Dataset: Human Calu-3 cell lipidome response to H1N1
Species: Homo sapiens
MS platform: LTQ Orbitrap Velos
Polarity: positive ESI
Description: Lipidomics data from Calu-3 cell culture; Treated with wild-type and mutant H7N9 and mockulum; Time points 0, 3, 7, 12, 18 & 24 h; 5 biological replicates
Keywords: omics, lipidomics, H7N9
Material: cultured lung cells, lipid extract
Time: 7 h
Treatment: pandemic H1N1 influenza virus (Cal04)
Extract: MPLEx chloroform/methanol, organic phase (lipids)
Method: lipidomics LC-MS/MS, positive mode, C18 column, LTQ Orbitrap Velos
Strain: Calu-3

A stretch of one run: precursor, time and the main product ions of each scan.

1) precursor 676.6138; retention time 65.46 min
#,MZ,rel. int. %
1,251.162,4
2,315.354,4
3,333.320,2
4,389.425,5
5,391.397,7
6,547.510,3
7,588.626,2
8,602.747,2
9,616.401,2
10,641.646,24
11,658.673,61
12,659.646,100
13,660.698,3

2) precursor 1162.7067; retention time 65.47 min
#,MZ,rel. int. %
1,294.172,19
2,390.112,19
3,517.308,21
4,533.632,17
5,738.045,28
6,933.044,19
7,941.450,27
8,1031.893,26
9,1074.866,28
10,1102.273,36
11,1132.006,17
12,1145.173,39
13,1146.130,100
14,1146.755,25

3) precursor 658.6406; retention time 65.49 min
#,MZ,rel. int. %
1,252.265,9
2,264.265,85
3,280.296,11
4,282.275,16
5,292.296,100
6,310.306,18
7,628.629,3
8,640.630,7
9,658.641,12

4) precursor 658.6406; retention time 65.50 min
#,MZ,rel. int. %
1,264.219,29
2,292.272,35
3,310.298,4
4,321.375,3
5,394.470,2
6,628.692,18
7,640.706,100
8,641.626,5

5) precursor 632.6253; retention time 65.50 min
#,MZ,rel. int. %
1,252.265,13
2,264.265,100
3,282.275,21
4,292.296,7
5,368.384,3

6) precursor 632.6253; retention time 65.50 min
#,MZ,rel. int. %
1,252.254,2
2,264.217,69
3,282.306,7
4,292.336,5
5,368.382,5
6,602.637,16
7,614.642,100

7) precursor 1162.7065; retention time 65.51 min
#,MZ,rel. int. %
1,389.042,24
2,539.490,25
3,640.445,32
4,713.753,70
5,734.711,30
6,800.748,40
7,838.613,27
8,840.765,22
9,1004.401,23
10,1044.782,23
11,1089.406,100
12,1119.094,31
13,1130.019,22
14,1145.177,76

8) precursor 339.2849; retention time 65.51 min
#,MZ,rel. int. %
1,93.069,33
2,95.084,87
3,97.064,15
4,97.100,62
5,107.084,29
6,109.100,53
7,111.079,14
8,111.115,20
9,121.100,70
10,123.115,19
11,125.094,10
12,135.115,54
13,149.130,25
14,339.285,100

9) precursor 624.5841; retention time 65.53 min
#,MZ,rel. int. %
1,141.015,55
2,227.121,26
3,307.275,100
4,420.135,75
5,437.376,74
6,478.413,56
7,567.222,42
8,578.494,21
9,583.169,75
10,619.301,69
11,620.336,71

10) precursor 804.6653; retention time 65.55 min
#,MZ,rel. int. %
1,184.051,100
2,185.036,27
3,186.079,10

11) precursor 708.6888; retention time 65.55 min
#,MZ,rel. int. %
1,184.128,25
2,439.520,23
3,467.495,20
4,565.586,46
5,566.662,73
6,581.427,45
7,582.392,25
8,603.513,35
9,632.733,61
10,648.792,19
11,650.747,100
12,663.557,38
13,690.655,72
14,691.552,90

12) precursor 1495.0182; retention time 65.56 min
#,MZ,rel. int. %
1,692.514,54
2,721.663,50
3,734.766,78
4,746.831,87
5,748.749,100
6,774.742,56
7,776.748,65
8,802.666,77
9,879.607,36
10,909.564,30
11,929.894,59
12,986.872,43
13,1280.061,38
14,1442.407,42

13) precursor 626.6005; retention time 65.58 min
#,MZ,rel. int. %
1,138.116,28
2,193.096,39
3,264.269,44
4,319.293,55
5,320.364,29
6,326.196,33
7,345.901,26
8,538.793,47
9,570.551,100
10,582.399,47
11,607.115,100
12,608.196,65
13,609.946,44
14,613.579,34

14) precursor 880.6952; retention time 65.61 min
#,MZ,rel. int. %
1,184.000,100
2,184.969,26
3,186.055,11
4,575.492,2
5,594.745,2
6,697.618,4
7,739.776,10
8,813.948,2
9,820.696,3
10,821.774,16
11,862.740,7

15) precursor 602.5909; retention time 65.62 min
#,MZ,rel. int. %
1,95.084,7
2,97.100,3
3,109.100,5
4,121.100,2
5,123.115,3
6,135.115,3
7,252.265,100
8,265.249,2
9,266.253,2

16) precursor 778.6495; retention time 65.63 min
#,MZ,rel. int. %
1,184.035,100
2,184.969,28
3,185.998,10
4,387.372,3
5,392.342,5
6,654.757,13
7,743.711,2
8,760.723,3
9,761.704,2

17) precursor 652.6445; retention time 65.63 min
#,MZ,rel. int. %
1,297.215,3
2,443.437,2
3,444.300,6
4,446.354,2
5,595.815,7
6,596.528,3
7,603.302,2
8,617.818,3
9,632.754,3
10,634.676,100
11,635.566,18

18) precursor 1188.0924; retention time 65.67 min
#,MZ,rel. int. %
1,539.133,30
2,641.616,19
3,899.825,31
4,959.896,30
5,970.961,26
6,983.135,22
7,1101.499,25
8,1106.270,24
9,1125.143,25
10,1128.115,33
11,1131.955,51
12,1152.108,42
13,1170.072,100
14,1171.296,35

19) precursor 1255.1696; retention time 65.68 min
#,MZ,rel. int. %
1,539.371,39
2,630.563,35
3,828.164,38
4,852.807,46
5,929.231,71
6,998.316,51
7,1025.948,40
8,1063.155,44
9,1077.865,44
10,1196.925,32
11,1202.205,34
12,1207.752,46
13,1209.403,53
14,1237.133,100

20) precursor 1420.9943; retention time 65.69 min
#,MZ,rel. int. %
1,550.423,34
2,817.645,52
3,828.490,26
4,846.005,26
5,848.538,36
6,870.491,100
7,1016.036,27
8,1186.952,26
9,1258.968,35
10,1366.112,40
11,1385.821,31
12,1389.495,34
13,1402.326,48
14,1403.163,50

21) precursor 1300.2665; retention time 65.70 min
#,MZ,rel. int. %
1,632.501,37
2,647.645,28
3,675.489,31
4,749.594,27
5,804.054,42
6,974.207,57
7,1084.480,24
8,1087.334,26
9,1204.677,31
10,1240.583,31
11,1268.624,30
12,1269.825,36
13,1282.335,100
14,1283.100,32

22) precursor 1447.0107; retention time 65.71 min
#,MZ,rel. int. %
1,601.670,18
2,828.633,16
3,845.439,28
4,846.558,21
5,853.532,60
6,854.601,37
7,871.603,100
8,872.555,77
9,873.598,24
10,875.622,25
11,880.602,19
12,897.642,26
13,898.561,25
14,1429.191,41

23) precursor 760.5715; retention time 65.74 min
#,MZ,rel. int. %
1,184.076,100
2,205.187,4
3,430.507,6
4,469.826,4
5,522.527,5
6,565.260,4
7,619.710,5
8,636.727,6
9,700.444,3
10,713.118,3
11,742.763,3
12,743.698,5
13,751.308,4
14,756.272,4

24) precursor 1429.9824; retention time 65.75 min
#,MZ,rel. int. %
1,379.352,17
2,576.600,16
3,577.605,20
4,786.834,20
5,823.623,17
6,825.585,21
7,854.653,28
8,892.529,30
9,948.025,24
10,1173.048,36
11,1272.463,19
12,1368.990,30
13,1370.636,25
14,1412.498,100

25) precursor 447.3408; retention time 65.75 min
#,MZ,rel. int. %
1,109.099,3
2,111.006,3
3,132.158,2
4,149.021,100
5,190.928,2
6,287.071,3
7,326.073,2
8,349.353,3
9,379.393,3
10,441.527,3

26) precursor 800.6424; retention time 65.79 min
#,MZ,rel. int. %
1,184.013,100
2,306.208,7
3,548.516,5
4,573.438,5
5,658.880,14
6,677.619,7
7,690.774,2
8,691.658,2
9,706.445,10
10,740.700,11
11,741.642,40
12,780.049,17
13,782.917,10

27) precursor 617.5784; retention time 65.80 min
#,MZ,rel. int. %
1,95.084,38
2,97.100,100
3,109.100,27
4,111.115,48
5,121.100,14
6,123.115,13
7,125.131,8
8,135.115,11
9,137.131,7
10,265.268,12
11,266.281,20
12,314.897,10
13,368.383,21
14,369.387,12

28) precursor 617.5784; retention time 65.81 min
#,MZ,rel. int. %
1,163.144,15
2,233.258,15
3,265.254,28
4,281.286,21
5,289.337,23
6,301.279,22
7,307.338,69
8,317.293,51
9,335.332,100
10,361.399,38
11,363.397,15
12,375.280,34
13,377.375,18
14,599.587,59

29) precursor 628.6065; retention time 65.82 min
#,MZ,rel. int. %
1,341.354,67
2,342.425,69
3,346.365,17
4,383.473,12
5,395.453,14
6,415.232,51
7,467.669,16
8,479.560,9
9,522.582,9
10,570.745,11
11,593.641,23
12,610.577,100
13,611.674,56
14,620.456,14

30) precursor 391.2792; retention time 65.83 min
#,MZ,rel. int. %
1,149.020,17
2,167.098,17
3,195.097,17
4,221.181,10
5,283.193,20
6,294.323,100
7,306.290,30
8,327.039,10
9,328.351,8
10,334.323,12
11,373.235,15
12,374.391,47
13,377.218,22
14,383.000,13

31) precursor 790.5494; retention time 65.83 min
#,MZ,rel. int. %
1,184.001,100
2,185.191,14
3,463.066,9
4,464.295,6
5,508.931,4
6,533.390,5
7,605.643,91
8,649.679,19
9,663.617,6
10,666.685,9
11,678.112,5
12,731.644,5
13,754.741,9
14,772.654,6

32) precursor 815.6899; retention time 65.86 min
#,MZ,rel. int. %
1,183.998,100
2,185.044,8
3,488.353,3
4,489.243,6
5,490.243,10
6,492.667,2
7,592.610,2
8,675.686,5
9,755.323,2
10,757.473,10
11,773.124,3
12,794.785,2
13,798.807,12

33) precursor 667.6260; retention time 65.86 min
#,MZ,rel. int. %
1,283.162,27
2,295.139,6
3,311.252,100
4,312.260,58
5,313.023,6
6,343.275,6
7,441.457,6
8,485.581,9
9,607.459,8
10,610.360,6
11,611.525,15
12,625.516,9
13,649.588,38
14,650.516,13

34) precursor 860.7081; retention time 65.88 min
#,MZ,rel. int. %
1,184.102,56
2,476.297,62
3,576.640,45
4,653.602,60
5,736.929,50
6,785.513,61
7,786.524,24
8,797.978,22
9,800.582,35
10,801.954,100
11,803.520,29
12,817.747,25
13,842.651,54
14,843.833,35

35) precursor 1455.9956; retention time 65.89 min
#,MZ,rel. int. %
1,601.672,38
2,602.646,34
3,850.596,41
4,851.406,58
5,876.504,31
6,877.778,53
7,878.453,31
8,879.653,40
9,880.677,51
10,1036.982,46
11,1373.454,29
12,1410.633,74
13,1437.508,100
14,1438.317,70

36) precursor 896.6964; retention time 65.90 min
#,MZ,rel. int. %
1,184.070,100
2,236.003,32
3,297.054,33
4,475.268,36
5,554.531,43
6,601.632,65
7,743.458,30
8,778.644,59
9,837.969,67
10,851.927,44
11,853.963,39
12,864.730,32
13,877.923,41
14,880.204,30

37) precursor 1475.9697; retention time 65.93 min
#,MZ,rel. int. %
1,95.084,6
2,109.100,4
3,121.100,4
4,135.115,3
5,149.131,3
6,176.990,3
7,256.955,12
8,263.233,4
9,265.249,6
10,274.965,100
11,599.494,4
12,601.510,85
13,603.524,3
14,875.467,4

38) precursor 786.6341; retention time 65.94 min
#,MZ,rel. int. %
1,184.032,100
2,364.267,24
3,390.359,10
4,392.372,41
5,416.698,6
6,424.370,7
7,448.335,19
8,474.446,7
9,494.517,6
10,506.419,7
11,592.788,6
12,688.466,6
13,727.578,20
14,768.979,24

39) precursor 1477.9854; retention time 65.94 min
#,MZ,rel. int. %
1,93.068,5
2,95.084,16
3,109.100,8
4,121.100,6
5,135.115,4
6,176.990,9
7,195.000,6
8,256.955,18
9,274.965,100
10,275.968,7
11,276.970,6
12,601.509,9
13,602.514,11
14,603.520,6

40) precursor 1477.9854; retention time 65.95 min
#,MZ,rel. int. %
1,601.577,31
2,602.586,34
3,603.612,9
4,857.537,4
5,858.593,4
6,873.540,3
7,874.716,8
8,875.605,84
9,876.558,100
10,877.526,31
11,878.586,5

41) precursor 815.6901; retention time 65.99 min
#,MZ,rel. int. %
1,184.023,100
2,184.950,4
3,674.753,4
4,797.762,22

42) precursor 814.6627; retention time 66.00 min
#,MZ,rel. int. %
1,184.061,100
2,291.329,10
3,494.328,8
4,532.443,18
5,674.632,7
6,690.622,8
7,691.700,9
8,741.282,17
9,755.705,34
10,760.963,16
11,784.744,19
12,786.103,18
13,795.911,7
14,796.994,61

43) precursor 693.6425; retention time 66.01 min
#,MZ,rel. int. %
1,184.032,100
2,185.024,23
3,309.373,5
4,349.211,4
5,369.411,4
6,381.376,8
7,505.559,4
8,633.547,7
9,635.487,12
10,637.665,5
11,663.807,6
12,664.647,4
13,675.556,28
14,676.485,14

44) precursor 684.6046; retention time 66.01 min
#,MZ,rel. int. %
1,95.084,19
2,97.100,4
3,109.100,16
4,123.115,7
5,137.131,3
6,155.141,4
7,183.172,18
8,211.202,9
9,341.014,3
10,359.023,4
11,411.341,16
12,439.372,62
13,467.403,100
14,495.433,20

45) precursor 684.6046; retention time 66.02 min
#,MZ,rel. int. %
1,411.368,15
2,429.207,6
3,439.388,69
4,440.029,3
5,467.441,100
6,468.168,4
7,495.445,24
8,666.699,4

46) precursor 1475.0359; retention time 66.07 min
#,MZ,rel. int. %
1,575.708,5
2,599.646,22
3,600.655,10
4,601.709,37
5,602.765,12
6,849.635,10
7,855.549,7
8,872.550,5
9,873.512,61
10,874.515,62
11,875.644,100
12,876.527,47
13,877.548,9
14,899.592,7

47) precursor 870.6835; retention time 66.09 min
#,MZ,rel. int. %
1,184.031,100
2,504.465,3
3,600.208,2
4,811.804,5
5,826.934,3
6,852.978,2

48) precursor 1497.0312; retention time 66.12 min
#,MZ,rel. int. %
1,720.644,44
2,750.591,16
3,776.732,25
4,877.543,33
5,879.717,28
6,895.384,100
7,897.543,40
8,898.519,16
9,899.619,16
10,902.633,16
11,903.708,22
12,948.660,17
13,1213.688,16
14,1409.364,18

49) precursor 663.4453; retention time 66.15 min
#,MZ,rel. int. %
1,551.347,14
2,607.429,100
3,644.776,2

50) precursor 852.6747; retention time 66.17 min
#,MZ,rel. int. %
1,184.004,100
2,566.555,3
3,669.748,3
4,689.725,3
5,711.698,41
6,712.424,3
7,729.793,2
8,792.674,9
9,793.637,22
10,809.652,93

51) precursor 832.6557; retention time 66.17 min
#,MZ,rel. int. %
1,184.071,100
2,185.074,16
3,186.075,10
4,691.639,11

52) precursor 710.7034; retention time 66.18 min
#,MZ,rel. int. %
1,95.084,53
2,109.100,37
3,121.099,14
4,123.115,15
5,137.131,15
6,155.141,26
7,411.341,100
8,437.355,26
9,439.372,68
10,465.387,81
11,493.418,66
12,521.449,100
13,549.480,46
14,710.708,15

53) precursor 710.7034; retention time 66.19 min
#,MZ,rel. int. %
1,411.351,77
2,437.415,22
3,439.414,67
4,465.451,55
5,467.506,10
6,493.455,53
7,521.524,100
8,549.534,54
9,652.737,2
10,675.700,2
11,692.761,5
12,693.683,27

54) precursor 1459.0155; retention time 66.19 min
#,MZ,rel. int. %
1,549.584,41
2,585.415,32
3,603.692,42
4,815.558,36
5,841.195,38
6,849.722,55
7,891.211,52
8,897.526,50
9,927.603,43
10,974.833,38
11,1041.581,45
12,1296.896,87
13,1440.071,44
14,1441.311,100

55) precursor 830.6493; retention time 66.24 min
#,MZ,rel. int. %
1,124.998,3
2,184.070,100
3,185.074,17
4,186.075,6
5,689.635,21

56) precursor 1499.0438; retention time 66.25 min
#,MZ,rel. int. %
1,601.487,16
2,602.499,5
3,743.476,5
4,877.554,3
5,879.495,51
6,880.478,36
7,881.609,8
8,895.650,6
9,897.469,100
10,898.528,41
11,899.547,13
12,900.428,4
13,1217.813,4
14,1481.131,3

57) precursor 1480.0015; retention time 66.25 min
#,MZ,rel. int. %
1,95.084,8
2,184.070,27
3,256.955,12
4,274.965,100
5,275.968,15
6,276.969,21
7,537.498,7
8,601.507,15
9,602.511,26
10,603.519,39
11,604.519,22
12,605.532,7
13,1268.932,8
14,1424.297,6

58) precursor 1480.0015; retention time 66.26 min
#,MZ,rel. int. %
1,601.642,18
2,602.685,38
3,603.665,36
4,604.670,11
5,858.629,5
6,859.693,7
7,874.597,8
8,875.654,32
9,876.525,80
10,877.561,100
11,878.587,89
12,879.659,19
13,880.641,8
14,891.629,7

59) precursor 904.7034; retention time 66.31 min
#,MZ,rel. int. %
1,183.984,100
2,184.905,3
3,520.745,2
4,574.538,3
5,592.572,9
6,618.039,3
7,721.809,5
8,763.738,31
9,844.670,4
10,845.562,9
11,846.658,2
12,861.652,7
13,886.444,2
14,887.469,5

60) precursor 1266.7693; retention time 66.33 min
#,MZ,rel. int. %
1,390.128,18
2,486.527,16
3,746.600,18
4,843.784,18
5,869.965,16
6,894.844,26
7,952.762,19
8,1072.570,15
9,1180.121,21
10,1207.251,63
11,1211.729,76
12,1220.633,20
13,1249.154,100
14,1250.141,61

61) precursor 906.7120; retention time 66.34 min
#,MZ,rel. int. %
1,184.027,100
2,185.062,33
3,355.206,56
4,429.116,91
5,520.504,12
6,565.711,11
7,650.756,19
8,723.608,29
9,765.742,44
10,844.891,11
11,847.610,37
12,888.120,14
13,888.811,28
14,889.535,10

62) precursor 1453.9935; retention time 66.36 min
#,MZ,rel. int. %
1,575.591,25
2,576.698,24
3,602.533,23
4,603.656,35
5,604.640,23
6,605.652,16
7,849.574,67
8,850.500,100
9,851.506,48
10,852.598,19
11,875.678,18
12,877.716,43
13,878.598,79
14,879.586,46

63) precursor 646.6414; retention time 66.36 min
#,MZ,rel. int. %
1,252.265,13
2,264.265,100
3,266.280,7
4,278.280,56
5,282.275,19
6,292.296,7
7,296.291,11
8,382.399,2
9,628.631,2

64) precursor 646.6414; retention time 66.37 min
#,MZ,rel. int. %
1,264.256,44
2,278.244,24
3,282.240,4
4,292.279,3
5,296.250,3
6,382.401,4
7,441.321,9
8,591.495,3
9,616.687,18
10,628.683,100
11,629.823,2

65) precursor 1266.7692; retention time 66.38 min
#,MZ,rel. int. %
1,353.269,6
2,390.010,7
3,663.935,8
4,875.665,10
5,947.877,8
6,950.867,9
7,960.904,7
8,1154.757,39
9,1206.203,12
10,1207.471,23
11,1210.711,100
12,1230.250,6
13,1248.420,38
14,1249.413,13

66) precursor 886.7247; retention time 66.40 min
#,MZ,rel. int. %
1,604.563,42
2,605.319,31
3,606.404,69
4,617.140,45
5,648.521,51
6,649.291,37
7,826.781,52
8,827.641,100
9,840.938,35
10,843.682,92
11,844.850,34
12,867.982,46
13,869.120,47
14,869.978,46

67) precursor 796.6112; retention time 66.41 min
#,MZ,rel. int. %
1,184.101,43
2,616.771,3
3,652.689,2
4,655.690,4
5,698.740,4
6,733.211,2
7,736.626,2
8,737.659,100
9,738.359,4
10,765.609,2
11,778.913,5
12,785.838,2

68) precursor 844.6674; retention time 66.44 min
#,MZ,rel. int. %
1,184.029,100
2,378.441,4
3,406.465,5
4,502.545,6
5,593.450,4
6,594.521,5
7,606.653,6
8,611.245,4
9,633.373,4
10,720.691,5
11,746.655,5
12,785.621,4
13,788.464,9
14,826.625,4

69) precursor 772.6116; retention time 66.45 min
#,MZ,rel. int. %
1,183.984,100
2,508.564,6
3,548.682,3
4,600.474,4
5,674.639,2
6,713.656,9
7,741.881,3
8,754.864,15
9,770.725,3

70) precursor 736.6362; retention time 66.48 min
#,MZ,rel. int. %
1,184.032,7
2,437.385,84
3,439.415,71
4,463.425,14
5,465.422,100
6,466.084,4
7,491.450,33
8,493.425,9
9,519.471,13
10,547.527,61
11,575.540,100
12,701.591,11
13,719.034,7
14,719.656,32

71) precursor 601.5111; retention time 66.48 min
#,MZ,rel. int. %
1,93.069,18
2,95.084,73
3,97.100,24
4,107.084,16
5,109.100,46
6,121.100,32
7,123.115,28
8,135.115,29
9,137.131,13
10,149.130,17
11,163.146,12
12,263.233,20
13,265.249,22
14,601.511,100

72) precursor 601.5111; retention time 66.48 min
#,MZ,rel. int. %
1,149.064,11
2,151.052,7
3,163.183,12
4,177.128,9
5,189.049,7
6,245.252,8
7,247.287,14
8,263.161,52
9,265.222,100
10,319.226,81
11,321.240,37
12,527.622,48
13,545.585,10
14,583.606,13

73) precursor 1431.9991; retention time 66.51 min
#,MZ,rel. int. %
1,322.376,28
2,413.396,29
3,747.696,15
4,822.762,17
5,826.639,23
6,897.696,30
7,1021.925,28
8,1093.135,25
9,1186.773,25
10,1328.300,16
11,1337.869,15
12,1347.247,15
13,1395.211,21
14,1413.782,100

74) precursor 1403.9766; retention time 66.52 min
#,MZ,rel. int. %
1,580.433,29
2,798.557,50
3,799.432,42
4,826.736,65
5,843.395,53
6,910.636,34
7,925.968,42
8,1148.340,41
9,1280.032,34
10,1282.428,48
11,1317.509,100
12,1343.661,33
13,1359.626,32
14,1385.979,82

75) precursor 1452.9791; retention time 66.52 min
#,MZ,rel. int. %
1,95.084,5
2,109.100,4
3,121.099,4
4,256.955,9
5,265.249,5
6,274.965,100
7,575.494,23
8,576.499,17
9,577.509,7
10,578.515,4
11,601.511,5
12,602.512,6
13,603.525,20
14,604.530,17

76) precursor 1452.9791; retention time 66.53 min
#,MZ,rel. int. %
1,575.518,37
2,576.612,10
3,577.524,12
4,601.548,8
5,603.575,31
6,604.633,13
7,849.491,100
8,850.516,36
9,851.490,27
10,852.512,9
11,875.506,28
12,876.734,23
13,877.521,100
14,878.524,32

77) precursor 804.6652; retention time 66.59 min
#,MZ,rel. int. %
1,184.035,100
2,185.008,29
3,186.047,9
4,621.412,2
5,786.802,3

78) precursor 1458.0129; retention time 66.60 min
#,MZ,rel. int. %
1,577.550,48
2,580.810,43
3,743.583,52
4,831.613,37
5,852.590,96
6,881.699,100
7,1025.776,58
8,1271.016,46
9,1284.140,45
10,1292.171,61
11,1315.947,53
12,1352.610,57
13,1398.871,38
14,1439.934,85

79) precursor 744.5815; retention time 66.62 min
#,MZ,rel. int. %
1,184.037,100
2,504.406,5
3,603.621,64
4,684.646,8
5,685.600,5
6,725.764,4
7,726.637,9

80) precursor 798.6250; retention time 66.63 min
#,MZ,rel. int. %
1,184.032,21
2,591.692,4
3,593.679,4
4,739.662,100
5,742.842,3
6,755.755,2
7,769.950,3

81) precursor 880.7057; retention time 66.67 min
#,MZ,rel. int. %
1,183.984,100
2,185.056,10
3,186.189,3
4,592.615,2
5,739.686,22
6,820.474,4
7,821.867,9

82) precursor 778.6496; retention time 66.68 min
#,MZ,rel. int. %
1,183.997,100
2,185.014,34
3,186.111,12
4,389.342,2
5,390.317,2
6,392.385,6
7,540.424,2
8,552.671,2
9,654.720,10
10,719.559,3
11,743.651,3
12,750.660,2
13,760.643,2
14,778.661,14

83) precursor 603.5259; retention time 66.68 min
#,MZ,rel. int. %
1,93.069,12
2,95.084,60
3,97.100,31
4,107.084,12
5,109.100,41
6,111.116,16
7,121.100,38
8,123.115,18
9,135.115,37
10,149.130,20
11,163.146,10
12,247.239,18
13,265.249,42
14,603.526,100

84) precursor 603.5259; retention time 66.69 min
#,MZ,rel. int. %
1,135.060,7
2,149.099,6
3,247.218,19
4,263.284,4
5,265.224,100
6,266.250,11
7,303.315,4
8,319.256,6
9,321.247,32
10,323.363,3
11,339.226,3
12,529.571,17
13,547.588,6
14,585.591,3

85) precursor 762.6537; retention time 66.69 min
#,MZ,rel. int. %
1,95.084,5
2,109.100,4
3,127.110,4
4,135.115,3
5,184.071,100
6,185.074,9
7,186.075,4
8,263.233,4
9,265.249,3
10,463.372,16
11,465.388,21
12,491.403,7
13,573.480,6
14,601.511,13

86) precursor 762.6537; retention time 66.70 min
#,MZ,rel. int. %
1,183.994,4
2,354.192,2
3,354.861,2
4,423.370,2
5,510.276,4
6,518.265,2
7,616.794,2
8,617.689,3
9,621.466,2
10,707.543,2
11,727.601,2
12,744.145,4
13,745.728,2
14,762.663,100

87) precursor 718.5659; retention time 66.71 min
#,MZ,rel. int. %
1,184.011,100
2,308.376,4
3,452.652,2
4,478.338,4
5,577.561,12
6,579.459,2
7,593.489,5
8,700.071,6
9,700.735,28
10,701.625,4

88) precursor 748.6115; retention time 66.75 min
#,MZ,rel. int. %
1,184.086,100
2,185.131,11
3,185.945,2
4,479.417,3
5,601.663,2
6,659.811,3
7,706.633,2
8,729.823,4
9,730.879,6
10,731.642,4
11,739.346,2

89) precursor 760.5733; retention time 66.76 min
#,MZ,rel. int. %
1,184.013,100
2,496.344,4
3,742.366,8

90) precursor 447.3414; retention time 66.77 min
#,MZ,rel. int. %
1,83.063,4
2,85.086,9
3,98.957,7
4,141.090,67
5,149.028,6
6,265.183,4
7,289.210,100
8,307.232,24
9,330.213,4
10,387.394,7
11,405.103,4
12,429.426,24
13,430.415,10
14,431.174,12

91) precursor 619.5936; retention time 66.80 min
#,MZ,rel. int. %
1,95.084,32
2,97.100,100
3,109.100,21
4,111.115,51
5,121.100,7
6,123.115,13
7,125.131,13
8,135.115,7
9,137.131,7
10,151.146,3
11,239.233,7
12,297.274,6
13,321.309,3
14,619.592,22
